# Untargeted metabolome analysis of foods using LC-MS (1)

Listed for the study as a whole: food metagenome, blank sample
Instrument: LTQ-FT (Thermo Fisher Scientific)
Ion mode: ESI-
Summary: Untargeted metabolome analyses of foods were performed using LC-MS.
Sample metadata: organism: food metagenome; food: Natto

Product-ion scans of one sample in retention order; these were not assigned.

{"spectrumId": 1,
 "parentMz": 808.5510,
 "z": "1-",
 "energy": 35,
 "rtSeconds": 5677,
 "data": [[279.2276,100],[528.4253,4],[546.4399,17]]}

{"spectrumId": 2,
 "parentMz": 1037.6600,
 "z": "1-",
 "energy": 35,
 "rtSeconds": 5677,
 "data": [[339.2634,9],[452.4044,12],[453.4541,5],[692.6923,5],[694.5194,5],[710.5381,8],[711.5292,4],[780.5792,7],[781.6096,5],[798.5187,5],[1000.5906,14],[1001.6118,11],[1018.6320,100],[1019.6389,83]]}

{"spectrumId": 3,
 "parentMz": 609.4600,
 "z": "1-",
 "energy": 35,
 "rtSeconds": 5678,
 "data": [[285.3229,33],[299.2651,100],[309.3745,2],[327.2886,9],[591.5415,52]]}

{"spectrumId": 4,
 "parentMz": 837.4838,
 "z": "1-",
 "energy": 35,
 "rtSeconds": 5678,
 "data": [[559.4297,100],[560.3787,9],[776.5236,2]]}

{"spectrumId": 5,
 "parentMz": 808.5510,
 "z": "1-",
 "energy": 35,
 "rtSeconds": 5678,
 "data": [[279.2192,100],[280.2669,72],[281.2585,11],[529.4459,3],[546.4050,9],[547.4745,17],[548.4380,5]]}

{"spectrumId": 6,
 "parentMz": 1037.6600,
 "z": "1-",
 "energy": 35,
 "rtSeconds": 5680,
 "data": [[339.3082,7],[452.3916,16],[453.4148,4],[692.6088,5],[694.5781,7],[710.5377,7],[711.6505,4],[780.5833,6],[781.5129,4],[798.6190,5],[1000.6423,12],[1001.6455,13],[1018.6558,100],[1019.6274,84]]}

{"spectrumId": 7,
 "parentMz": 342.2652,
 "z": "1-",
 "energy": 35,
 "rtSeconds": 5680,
 "data": [[268.2796,10],[280.3011,8],[294.3464,8],[312.2888,100]]}

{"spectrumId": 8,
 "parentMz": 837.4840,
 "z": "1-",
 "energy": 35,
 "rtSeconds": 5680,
 "data": [[559.3627,100],[560.3239,14],[577.4459,4]]}

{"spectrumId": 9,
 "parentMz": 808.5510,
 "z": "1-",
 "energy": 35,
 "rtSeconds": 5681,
 "data": [[279.2207,100],[280.2500,65],[529.4814,3],[546.4779,6],[547.4539,16],[548.4417,2]]}

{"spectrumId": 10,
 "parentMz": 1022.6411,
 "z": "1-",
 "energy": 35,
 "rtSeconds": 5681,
 "data": [[339.3518,9],[454.3542,4],[680.5685,12],[681.4913,6],[778.5645,4],[796.5321,5],[960.5178,4],[961.6394,4],[978.8600,6],[979.8114,5],[986.5923,17],[987.5715,17],[1004.6370,100],[1005.5823,95]]}

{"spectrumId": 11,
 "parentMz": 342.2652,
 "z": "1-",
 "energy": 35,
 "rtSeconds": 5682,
 "data": [[255.2812,2],[268.2830,11],[294.3542,8],[312.2942,100]]}

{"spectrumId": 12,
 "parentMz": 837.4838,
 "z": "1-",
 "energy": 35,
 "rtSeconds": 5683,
 "data": [[559.3492,100],[560.4549,10],[577.3005,3],[819.4588,3]]}

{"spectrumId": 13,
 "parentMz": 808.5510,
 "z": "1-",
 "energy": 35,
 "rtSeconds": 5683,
 "data": [[279.2244,100],[280.2619,79],[281.3479,11],[528.5809,4],[529.4195,5],[546.4437,15],[547.4334,15],[548.3843,3]]}

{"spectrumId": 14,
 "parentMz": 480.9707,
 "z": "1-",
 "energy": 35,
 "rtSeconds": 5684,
 "data": [[168.9314,36],[219.0393,26],[231.0746,6],[255.2232,10],[281.0849,100],[331.0406,69],[332.0781,5],[367.3088,4],[380.4558,11],[419.3192,5],[437.4698,7],[461.9576,7],[463.4855,9],[471.1393,5]]}

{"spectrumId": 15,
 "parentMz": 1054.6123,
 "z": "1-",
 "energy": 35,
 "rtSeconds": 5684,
 "data": [[813.6240,3],[954.6434,2],[972.6643,16],[990.6143,100],[1017.6179,4],[1018.6400,5],[1035.6404,23],[1036.5765,36],[1039.6741,3]]}

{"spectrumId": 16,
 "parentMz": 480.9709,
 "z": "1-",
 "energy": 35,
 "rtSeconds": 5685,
 "data": [[168.8967,33],[218.9131,32],[231.1373,9],[255.2841,5],[280.9514,100],[282.2073,3],[331.1132,49],[348.2515,5],[435.0563,3],[436.4735,4],[437.3598,12],[445.0522,3],[462.4864,8],[463.4313,21]]}

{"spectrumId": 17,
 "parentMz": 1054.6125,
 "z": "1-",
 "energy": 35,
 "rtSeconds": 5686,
 "data": [[954.6931,4],[972.6360,15],[990.5605,100],[1018.6697,3],[1035.6619,20],[1036.6555,37],[1039.7246,7]]}

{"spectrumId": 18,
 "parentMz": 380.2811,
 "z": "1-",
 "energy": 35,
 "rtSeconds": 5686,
 "data": [[292.3491,13],[318.3795,6],[336.2997,100]]}

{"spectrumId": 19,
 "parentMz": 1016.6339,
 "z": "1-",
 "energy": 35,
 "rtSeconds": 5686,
 "data": [[323.2103,3],[339.3382,5],[452.4454,5],[665.5331,3],[674.5081,18],[776.6459,2],[794.6017,3],[841.6147,3],[980.5031,11],[998.6213,100]]}

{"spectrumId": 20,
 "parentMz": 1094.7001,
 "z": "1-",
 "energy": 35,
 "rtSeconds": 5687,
 "data": [[339.2871,9],[452.4071,23],[512.3584,4],[682.5656,26],[884.2913,3],[906.4626,9],[924.5587,3],[1058.3245,3],[1058.9314,2],[1076.5991,100]]}

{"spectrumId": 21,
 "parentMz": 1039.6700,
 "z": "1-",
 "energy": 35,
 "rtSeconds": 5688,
 "data": [[339.1760,5],[340.2913,3],[452.3850,8],[453.4258,6],[682.5514,3],[695.5241,3],[696.5140,5],[697.5632,3],[794.5293,2],[795.5170,4],[1002.5447,9],[1003.6283,8],[1020.6465,100],[1021.6479,68]]}

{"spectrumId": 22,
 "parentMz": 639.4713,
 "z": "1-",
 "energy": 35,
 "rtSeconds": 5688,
 "data": [[299.3412,54],[312.3442,3],[313.3295,4],[327.2625,12],[423.4469,9],[438.3701,2],[441.3204,100],[455.3943,10],[469.3451,48],[507.1796,2],[595.6862,3],[621.1216,9]]}

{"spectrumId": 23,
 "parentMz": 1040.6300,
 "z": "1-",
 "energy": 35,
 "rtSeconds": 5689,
 "data": [[339.2069,5],[452.3933,7],[454.3638,2],[665.5645,3],[683.5065,3],[697.4900,3],[698.5219,18],[776.5454,3],[794.4907,3],[976.7078,11],[1003.6130,4],[1004.5864,15],[1021.6451,59],[1022.5786,100]]}

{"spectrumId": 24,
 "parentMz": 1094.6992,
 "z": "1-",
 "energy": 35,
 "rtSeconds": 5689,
 "data": [[339.3916,7],[452.4578,22],[494.2235,3],[512.3927,4],[682.5788,22],[780.4895,4],[864.6658,3],[906.0061,3],[906.7139,6],[924.6450,4],[1058.5459,6],[1076.5806,100]]}

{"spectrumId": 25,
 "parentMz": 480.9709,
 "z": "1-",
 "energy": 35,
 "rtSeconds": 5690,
 "data": [[168.9978,26],[219.0336,19],[268.9529,8],[281.0768,100],[331.0511,72],[380.1187,7],[409.3580,7],[418.3137,6],[420.3561,8],[423.2913,6],[436.3607,14],[437.4299,5],[462.4419,10],[463.4576,11]]}

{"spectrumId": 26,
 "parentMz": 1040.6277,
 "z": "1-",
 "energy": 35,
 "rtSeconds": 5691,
 "data": [[339.3424,4],[452.3012,6],[665.6433,2],[697.7904,3],[698.5302,16],[776.6123,3],[794.4810,3],[865.6248,3],[976.6953,7],[1003.8914,4],[1004.6355,13],[1021.7930,38],[1022.6348,100]]}

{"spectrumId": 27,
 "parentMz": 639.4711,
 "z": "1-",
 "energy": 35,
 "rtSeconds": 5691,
 "data": [[299.2863,47],[327.3763,10],[423.3966,3],[441.2955,100],[455.3674,3],[469.3203,39],[555.9078,3],[593.3520,2],[595.5799,2],[621.2822,3]]}

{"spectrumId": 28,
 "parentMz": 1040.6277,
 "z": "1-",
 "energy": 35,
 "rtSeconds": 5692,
 "data": [[339.2473,7],[452.3768,9],[453.3940,3],[665.5634,3],[698.4980,18],[699.6252,12],[776.5560,3],[794.5785,3],[976.7113,3],[977.6963,4],[1004.5903,13],[1005.6030,13],[1022.5623,100],[1023.6064,85]]}

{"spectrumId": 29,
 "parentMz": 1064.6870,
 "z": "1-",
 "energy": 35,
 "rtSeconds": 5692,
 "data": [[339.2776,3],[452.3245,5],[722.5657,14],[776.5048,2],[794.4930,3],[1028.1313,3],[1028.7869,9],[1046.5476,100]]}

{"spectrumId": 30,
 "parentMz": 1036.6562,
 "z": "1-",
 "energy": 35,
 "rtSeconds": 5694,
 "data": [[339.2831,4],[452.4565,11],[678.6003,3],[694.6334,10],[710.6562,3],[776.5204,5],[780.6499,4],[794.4851,6],[798.5240,2],[1000.6877,12],[1018.6844,100]]}

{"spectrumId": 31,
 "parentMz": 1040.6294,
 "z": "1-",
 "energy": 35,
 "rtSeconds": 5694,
 "data": [[339.2958,4],[452.4060,6],[665.4282,3],[698.0210,2],[698.6672,18],[776.4515,2],[794.5505,4],[976.6128,3],[1003.9506,4],[1004.7462,13],[1021.8877,34],[1022.5974,100]]}

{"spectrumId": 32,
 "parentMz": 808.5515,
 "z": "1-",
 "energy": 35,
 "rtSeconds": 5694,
 "data": [[279.2455,100],[280.2803,13],[528.4328,4],[546.3515,14],[547.4821,3]]}

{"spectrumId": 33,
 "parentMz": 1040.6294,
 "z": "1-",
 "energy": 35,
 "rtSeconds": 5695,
 "data": [[339.2835,6],[452.3644,6],[453.4581,3],[698.4912,22],[699.5208,12],[776.5483,3],[777.5710,2],[794.4768,4],[865.5769,3],[976.6729,2],[1004.6233,13],[1005.6705,13],[1022.5811,100],[1023.6089,90]]}

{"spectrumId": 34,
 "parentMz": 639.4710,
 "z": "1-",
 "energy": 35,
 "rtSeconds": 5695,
 "data": [[423.4845,6],[424.4728,3],[441.2883,100],[455.4537,7],[469.3502,49],[537.4202,2],[595.6168,5],[621.2141,6]]}

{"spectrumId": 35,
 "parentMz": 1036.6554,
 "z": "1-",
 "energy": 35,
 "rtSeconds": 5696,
 "data": [[339.2941,5],[452.3347,11],[678.5331,3],[694.5309,12],[710.6154,2],[776.5144,5],[780.5856,4],[794.4612,6],[798.6654,3],[861.5906,2],[1000.6940,12],[1018.5925,100]]}

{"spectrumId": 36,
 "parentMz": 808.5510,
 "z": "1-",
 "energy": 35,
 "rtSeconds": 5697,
 "data": [[279.2646,100],[528.2947,3],[546.3432,14],[547.4716,3]]}

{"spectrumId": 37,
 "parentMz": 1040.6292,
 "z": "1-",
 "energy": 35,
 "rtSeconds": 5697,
 "data": [[339.3486,6],[452.3557,8],[665.5605,3],[698.4919,23],[699.5775,15],[776.5710,3],[794.5042,3],[795.5441,3],[796.4861,2],[865.5638,3],[1004.6145,14],[1005.6879,15],[1022.5984,96],[1023.5845,100]]}

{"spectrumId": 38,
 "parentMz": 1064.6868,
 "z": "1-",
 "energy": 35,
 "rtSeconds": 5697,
 "data": [[339.2518,4],[452.4561,5],[722.5337,17],[776.5446,3],[794.5820,3],[889.6344,3],[1027.8838,2],[1028.6873,10],[1046.5288,100]]}

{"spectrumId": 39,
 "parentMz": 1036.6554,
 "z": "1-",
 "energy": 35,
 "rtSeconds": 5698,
 "data": [[339.3699,5],[452.3394,7],[453.4061,7],[694.5738,4],[695.5701,10],[696.5604,4],[777.4836,4],[781.5696,3],[794.4987,3],[795.4987,5],[1001.6106,11],[1002.6876,6],[1019.5908,100],[1020.6567,58]]}

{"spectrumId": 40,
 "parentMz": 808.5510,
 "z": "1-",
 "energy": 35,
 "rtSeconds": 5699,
 "data": [[279.2603,100],[528.4579,3],[546.3868,16]]}

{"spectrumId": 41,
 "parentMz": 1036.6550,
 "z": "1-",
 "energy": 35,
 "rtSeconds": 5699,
 "data": [[339.3456,4],[452.3447,10],[678.6028,2],[692.6442,2],[694.6270,9],[710.5962,2],[776.5251,5],[780.4702,4],[792.2977,3],[794.6019,6],[798.5609,3],[1000.5665,11],[1018.5591,100]]}

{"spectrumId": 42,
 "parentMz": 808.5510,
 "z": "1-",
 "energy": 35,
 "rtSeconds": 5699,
 "data": [[279.2655,100],[528.4504,3],[546.3861,14],[547.3317,3]]}

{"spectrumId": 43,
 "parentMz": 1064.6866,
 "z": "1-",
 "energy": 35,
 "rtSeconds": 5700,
 "data": [[339.3426,3],[452.3761,5],[665.5879,3],[722.5390,17],[776.4980,2],[794.5582,3],[889.6879,2],[1028.0732,2],[1028.6820,9],[1046.5503,100]]}

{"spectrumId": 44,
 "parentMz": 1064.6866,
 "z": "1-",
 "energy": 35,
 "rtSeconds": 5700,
 "data": [[339.2895,6],[452.3820,9],[453.4438,3],[665.5117,3],[722.5887,23],[723.5948,13],[776.5507,3],[777.5673,2],[794.5986,5],[889.6300,3],[1028.6338,11],[1029.6871,14],[1046.6819,100],[1047.7089,96]]}

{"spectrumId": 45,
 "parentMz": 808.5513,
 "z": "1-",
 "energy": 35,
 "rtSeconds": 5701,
 "data": [[279.2550,100],[528.4272,4],[546.4273,16]]}

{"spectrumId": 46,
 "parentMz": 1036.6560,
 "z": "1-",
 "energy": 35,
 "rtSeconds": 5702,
 "data": [[339.2729,6],[452.4101,13],[453.4402,3],[694.6240,11],[695.6533,5],[710.5505,3],[776.5790,5],[780.4968,4],[794.5381,7],[795.5581,3],[1000.6160,11],[1001.6179,7],[1018.6726,100],[1019.6140,66]]}

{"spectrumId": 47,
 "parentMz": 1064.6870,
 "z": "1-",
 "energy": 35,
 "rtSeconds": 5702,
 "data": [[339.2375,5],[452.3494,8],[453.4639,2],[665.5499,2],[722.5712,21],[723.5731,11],[776.5389,4],[794.5348,3],[889.5953,3],[1028.6787,12],[1029.6460,10],[1046.6323,100],[1047.6753,72]]}

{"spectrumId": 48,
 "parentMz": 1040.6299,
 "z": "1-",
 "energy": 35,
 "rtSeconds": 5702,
 "data": [[339.3022,3],[452.4118,4],[453.4750,2],[666.5326,2],[698.5350,6],[699.5256,16],[700.5718,4],[795.5414,2],[1005.5708,14],[1006.5946,6],[1023.5856,100],[1024.5962,49]]}

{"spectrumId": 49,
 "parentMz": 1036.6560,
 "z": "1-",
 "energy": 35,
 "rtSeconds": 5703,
 "data": [[339.3145,3],[452.3455,9],[453.3908,7],[694.6673,5],[695.5953,8],[696.5165,5],[777.5512,3],[781.6688,3],[794.5190,3],[795.5559,5],[1001.6353,10],[1002.6055,6],[1019.6565,100],[1020.6198,79]]}

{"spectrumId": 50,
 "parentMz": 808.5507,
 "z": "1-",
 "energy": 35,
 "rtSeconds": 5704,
 "data": [[279.2375,100],[528.3934,2],[546.4929,14]]}

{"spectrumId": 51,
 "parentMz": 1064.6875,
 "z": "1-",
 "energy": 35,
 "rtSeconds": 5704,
 "data": [[339.3101,5],[452.3718,8],[453.4022,3],[665.4807,3],[722.5712,21],[723.6211,15],[776.4886,3],[777.5699,3],[794.5955,3],[820.5289,3],[1028.6621,11],[1029.7131,12],[1046.6287,100],[1047.7031,100]]}

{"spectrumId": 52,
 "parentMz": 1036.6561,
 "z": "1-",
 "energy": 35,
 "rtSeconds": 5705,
 "data": [[339.3243,5],[452.4016,13],[453.4513,5],[694.5959,11],[695.5361,6],[776.5703,5],[777.5773,3],[794.5353,7],[795.5409,4],[796.6312,4],[1000.6057,11],[1001.6727,7],[1018.5924,100],[1019.6246,80]]}

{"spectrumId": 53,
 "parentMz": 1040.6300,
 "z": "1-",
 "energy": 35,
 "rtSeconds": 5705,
 "data": [[339.2768,4],[340.3663,3],[452.3978,5],[453.4244,4],[698.5016,7],[699.5063,20],[700.5166,9],[777.4448,4],[795.5291,3],[1005.8149,16],[1006.7095,11],[1023.0505,8],[1023.7743,100],[1024.6470,87]]}

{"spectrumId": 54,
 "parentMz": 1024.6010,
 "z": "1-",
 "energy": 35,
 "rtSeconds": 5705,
 "data": [[339.3549,4],[452.3276,4],[664.4983,19],[683.5708,3],[762.4832,2],[794.5214,3],[812.4789,2],[831.6312,3],[988.6725,13],[1005.9742,23],[1006.5970,100]]}

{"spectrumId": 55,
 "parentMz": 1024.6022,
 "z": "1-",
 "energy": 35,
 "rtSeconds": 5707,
 "data": [[339.2619,3],[452.4112,3],[664.5068,13],[794.5791,2],[812.5776,2],[988.1567,3],[988.7739,7],[1006.4714,100]]}

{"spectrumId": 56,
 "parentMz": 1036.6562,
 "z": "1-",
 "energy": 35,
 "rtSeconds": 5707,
 "data": [[339.3162,5],[452.3876,12],[453.4241,5],[694.5441,11],[695.5122,6],[776.5111,6],[777.5455,5],[794.4392,6],[795.4673,7],[796.5739,7],[1000.6294,8],[1001.6993,12],[1018.6388,83],[1019.6238,100]]}

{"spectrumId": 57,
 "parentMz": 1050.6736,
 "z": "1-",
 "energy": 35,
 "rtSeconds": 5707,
 "data": [[339.3370,3],[452.3547,12],[708.6438,14],[776.4683,6],[794.5314,7],[875.5901,3],[1014.6926,10],[1032.5326,100]]}

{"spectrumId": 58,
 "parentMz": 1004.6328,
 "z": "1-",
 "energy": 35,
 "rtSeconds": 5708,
 "data": [[339.3538,5],[452.3604,6],[662.5021,18],[760.3089,2],[776.5960,3],[794.4618,3],[968.5908,15],[986.5840,100]]}

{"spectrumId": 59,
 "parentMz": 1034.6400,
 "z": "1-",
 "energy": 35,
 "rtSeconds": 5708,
 "data": [[452.3614,9],[470.3057,5],[665.5667,2],[683.5610,2],[692.5256,7],[776.5810,14],[790.5292,4],[794.4910,100],[812.5072,52],[859.5474,2],[998.6753,6],[1016.5829,87]]}

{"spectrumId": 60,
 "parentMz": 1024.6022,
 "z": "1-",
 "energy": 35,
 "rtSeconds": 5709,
 "data": [[339.2491,3],[452.3273,4],[664.5552,13],[683.4670,2],[794.5286,3],[812.4795,2],[988.6024,11],[1006.5647,100]]}

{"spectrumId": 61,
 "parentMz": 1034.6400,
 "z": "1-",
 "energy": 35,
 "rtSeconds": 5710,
 "data": [[452.3148,7],[470.4378,4],[692.5898,7],[776.5250,11],[790.4713,4],[794.5735,100],[812.5802,49],[998.5930,5],[1016.5460,82]]}

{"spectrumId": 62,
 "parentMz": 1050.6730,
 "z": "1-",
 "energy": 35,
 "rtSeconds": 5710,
 "data": [[339.2755,2],[452.3936,13],[708.5321,15],[776.4187,6],[794.5477,7],[875.6235,2],[1014.7434,8],[1031.8724,10],[1032.6018,100]]}

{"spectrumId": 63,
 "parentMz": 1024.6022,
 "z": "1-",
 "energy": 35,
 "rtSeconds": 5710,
 "data": [[339.3272,4],[452.4582,4],[453.4440,2],[664.5737,15],[665.6260,13],[683.4594,3],[812.5226,2],[813.5662,2],[831.7750,2],[832.6517,3],[988.5802,7],[989.6542,13],[1006.5391,78],[1007.6438,100]]}

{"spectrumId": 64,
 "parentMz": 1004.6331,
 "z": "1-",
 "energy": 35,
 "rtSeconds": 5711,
 "data": [[339.2974,5],[452.4136,5],[662.5518,18],[665.4587,2],[760.3552,2],[776.5152,2],[794.4950,3],[829.6085,2],[968.5933,15],[986.5619,100]]}

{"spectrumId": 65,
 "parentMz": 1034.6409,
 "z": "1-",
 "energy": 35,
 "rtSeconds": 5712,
 "data": [[452.3589,7],[470.4713,5],[692.6086,6],[776.5843,10],[790.4401,4],[794.4808,100],[812.5649,51],[998.6133,5],[1016.5929,85]]}

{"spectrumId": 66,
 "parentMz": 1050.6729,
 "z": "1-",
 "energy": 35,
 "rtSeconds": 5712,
 "data": [[339.2813,4],[452.3711,13],[665.5162,2],[707.8427,3],[708.5754,16],[776.5072,7],[794.4990,10],[875.7280,3],[1014.6694,10],[1031.8624,17],[1032.6467,100]]}

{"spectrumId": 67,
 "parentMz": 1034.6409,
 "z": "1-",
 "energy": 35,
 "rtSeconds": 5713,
 "data": [[452.3724,9],[470.4138,6],[692.5343,5],[776.5221,10],[777.5247,5],[790.4194,3],[794.5052,100],[795.5160,44],[812.5566,57],[813.5043,24],[998.6562,5],[999.6389,3],[1016.6011,79],[1017.6577,48]]}

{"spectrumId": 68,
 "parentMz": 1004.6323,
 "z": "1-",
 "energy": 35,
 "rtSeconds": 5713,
 "data": [[339.3276,5],[452.4032,6],[662.5394,20],[665.5297,2],[760.2402,2],[776.5430,4],[794.5988,3],[829.5638,3],[968.5823,14],[986.6033,100]]}

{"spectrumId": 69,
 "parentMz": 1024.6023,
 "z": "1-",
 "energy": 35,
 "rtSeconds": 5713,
 "data": [[339.3378,5],[452.4037,4],[664.5671,15],[665.5389,8],[682.3853,2],[683.4842,4],[762.4400,3],[812.4854,3],[813.4629,2],[831.7104,4],[988.5885,11],[989.6211,10],[1006.5870,100],[1007.5629,82]]}

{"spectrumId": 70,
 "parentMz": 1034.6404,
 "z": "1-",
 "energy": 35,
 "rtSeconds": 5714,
 "data": [[452.4172,8],[470.4304,4],[692.5501,5],[776.5691,10],[777.5458,5],[790.5204,4],[794.5446,100],[795.5242,43],[812.5109,57],[813.5208,22],[998.6119,4],[999.6587,3],[1016.6045,85],[1017.6117,46]]}

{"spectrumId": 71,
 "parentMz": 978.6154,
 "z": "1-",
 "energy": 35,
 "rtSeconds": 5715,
 "data": [[311.3353,4],[323.3069,2],[424.3668,4],[636.4832,22],[637.5003,3],[748.5949,2],[766.4699,2],[803.5148,2],[942.5644,16],[960.6137,100]]}

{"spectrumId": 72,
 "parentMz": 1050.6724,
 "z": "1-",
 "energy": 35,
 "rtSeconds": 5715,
 "data": [[339.3471,4],[452.3840,14],[453.4602,4],[708.5834,15],[709.7199,7],[776.5283,8],[777.4994,4],[794.5481,10],[795.5840,4],[806.5060,3],[1014.6296,8],[1015.6704,6],[1032.6517,100],[1033.6199,64]]}

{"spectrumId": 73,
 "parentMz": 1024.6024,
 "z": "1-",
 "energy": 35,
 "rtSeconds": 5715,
 "data": [[339.3533,4],[452.4259,3],[664.5814,18],[665.5703,10],[682.6208,3],[683.5107,4],[794.5112,2],[812.5250,3],[831.6865,3],[832.7439,2],[988.6047,11],[989.5684,9],[1006.6067,100],[1007.6140,83]]}

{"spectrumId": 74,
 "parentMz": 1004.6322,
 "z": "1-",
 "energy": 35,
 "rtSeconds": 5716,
 "data": [[323.3289,2],[339.2610,7],[340.2457,2],[452.3628,6],[662.5516,23],[663.5551,14],[665.4246,3],[776.4993,3],[794.5511,3],[829.6759,4],[968.6742,14],[969.6272,14],[986.6472,100],[987.6328,88]]}

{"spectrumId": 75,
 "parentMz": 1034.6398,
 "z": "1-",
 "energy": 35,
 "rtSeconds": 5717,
 "data": [[452.3546,9],[470.3809,5],[692.4855,5],[776.5378,9],[777.6539,8],[790.4825,5],[794.5212,100],[795.5145,73],[812.5127,56],[813.6073,38],[998.7491,4],[999.6842,5],[1016.6001,65],[1017.5947,82]]}

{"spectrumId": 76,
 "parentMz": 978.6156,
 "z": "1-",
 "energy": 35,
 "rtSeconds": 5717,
 "data": [[311.2730,3],[424.4419,4],[636.5521,21],[637.5421,2],[748.4382,2],[766.4655,3],[803.5909,2],[942.5457,14],[960.6042,100]]}

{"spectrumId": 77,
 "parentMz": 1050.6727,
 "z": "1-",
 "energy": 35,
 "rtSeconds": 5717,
 "data": [[339.2628,4],[452.4260,16],[453.3932,4],[708.6616,16],[709.6627,8],[776.5859,8],[777.5182,5],[794.5214,9],[795.5922,5],[806.5457,3],[1014.5974,9],[1015.7070,8],[1032.6519,100],[1033.6407,77]]}

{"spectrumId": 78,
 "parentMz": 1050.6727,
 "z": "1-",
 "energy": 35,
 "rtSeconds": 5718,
 "data": [[339.3164,4],[452.3805,9],[453.3506,6],[708.7098,5],[709.6261,11],[710.6759,8],[776.5446,3],[777.5069,4],[794.5696,3],[795.5568,7],[1015.6005,10],[1016.7322,10],[1033.6786,94],[1034.6145,100]]}

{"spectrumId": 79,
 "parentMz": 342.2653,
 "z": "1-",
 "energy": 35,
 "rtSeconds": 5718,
 "data": [[255.2961,3],[280.2956,8],[294.3490,8],[312.3127,100]]}

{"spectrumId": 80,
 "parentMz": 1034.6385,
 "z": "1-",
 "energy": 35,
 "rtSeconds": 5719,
 "data": [[452.3785,6],[693.5658,6],[777.5389,10],[791.5726,5],[794.6249,43],[795.5513,95],[796.5175,49],[812.6526,27],[813.5413,52],[814.6367,27],[999.5500,5],[1000.6476,7],[1017.6113,100],[1018.5956,79]]}

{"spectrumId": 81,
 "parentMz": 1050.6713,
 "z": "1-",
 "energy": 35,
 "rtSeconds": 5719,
 "data": [[339.2767,3],[452.3752,16],[453.3812,6],[708.5755,14],[709.5598,10],[776.5442,8],[777.5026,3],[794.5009,10],[795.6057,4],[875.6335,3],[1014.6049,8],[1015.6342,8],[1032.6362,100],[1033.6169,67]]}

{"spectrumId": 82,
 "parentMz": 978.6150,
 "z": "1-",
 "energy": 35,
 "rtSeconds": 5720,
 "data": [[311.1682,3],[424.4283,3],[636.5187,22],[748.4799,2],[766.5569,3],[942.5876,14],[960.5801,100]]}

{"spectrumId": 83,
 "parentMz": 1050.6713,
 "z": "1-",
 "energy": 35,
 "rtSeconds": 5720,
 "data": [[339.2863,4],[452.4165,8],[453.3445,5],[708.6621,4],[709.6320,9],[710.6432,12],[777.6085,5],[795.5170,6],[808.5243,3],[836.4691,5],[1015.6913,7],[1016.6735,12],[1033.7855,93],[1034.6661,100]]}

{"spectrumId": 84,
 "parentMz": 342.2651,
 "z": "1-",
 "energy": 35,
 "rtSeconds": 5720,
 "data": [[255.3104,2],[268.2642,10],[294.3083,9],[312.2883,100]]}

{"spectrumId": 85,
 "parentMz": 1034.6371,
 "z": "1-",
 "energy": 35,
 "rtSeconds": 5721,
 "data": [[452.3967,7],[453.3947,5],[777.5483,9],[778.6281,5],[791.4554,6],[794.5774,36],[795.5098,100],[796.5251,47],[812.5612,21],[813.5145,53],[814.5044,24],[999.5991,5],[1017.5713,93],[1018.5991,75]]}

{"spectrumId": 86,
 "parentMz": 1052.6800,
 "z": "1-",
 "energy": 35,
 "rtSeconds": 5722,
 "data": [[339.3415,4],[452.3752,8],[453.4547,4],[709.6777,5],[710.6326,9],[777.4822,4],[794.5125,3],[795.4681,3],[808.5121,4],[836.5172,4],[1015.6057,4],[1016.6599,9],[1033.6448,49],[1034.6254,100]]}

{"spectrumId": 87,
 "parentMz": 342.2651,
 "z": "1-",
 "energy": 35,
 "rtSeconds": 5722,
 "data": [[268.3365,11],[280.3026,7],[312.2990,100]]}

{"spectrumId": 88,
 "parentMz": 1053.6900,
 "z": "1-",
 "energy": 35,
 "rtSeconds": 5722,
 "data": [[339.2377,4],[452.3712,5],[453.3994,3],[710.5859,10],[711.7150,7],[808.4592,5],[809.5958,3],[818.4852,2],[836.4370,4],[837.6100,4],[1016.6848,7],[1017.6973,8],[1034.7133,93],[1035.6566,100]]}

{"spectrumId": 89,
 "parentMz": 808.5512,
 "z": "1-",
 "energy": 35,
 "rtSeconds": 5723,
 "data": [[279.2589,100],[528.4454,3],[546.4035,15],[547.3974,4]]}

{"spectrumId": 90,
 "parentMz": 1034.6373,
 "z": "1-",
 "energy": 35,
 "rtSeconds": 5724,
 "data": [[453.4127,6],[693.5278,5],[776.4930,4],[777.5365,9],[778.5979,4],[794.5425,33],[795.5532,100],[796.5951,32],[812.5006,19],[813.5493,65],[814.5784,16],[999.5841,5],[1017.5747,96],[1018.6158,51]]}

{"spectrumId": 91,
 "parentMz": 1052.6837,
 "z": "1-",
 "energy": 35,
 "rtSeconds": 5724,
 "data": [[339.3420,3],[452.3833,4],[453.3649,2],[710.4766,9],[711.5140,5],[808.5046,5],[809.5275,3],[836.5386,4],[837.6344,2],[878.6877,2],[1016.6436,9],[1017.7419,7],[1034.6642,100],[1035.6505,75]]}
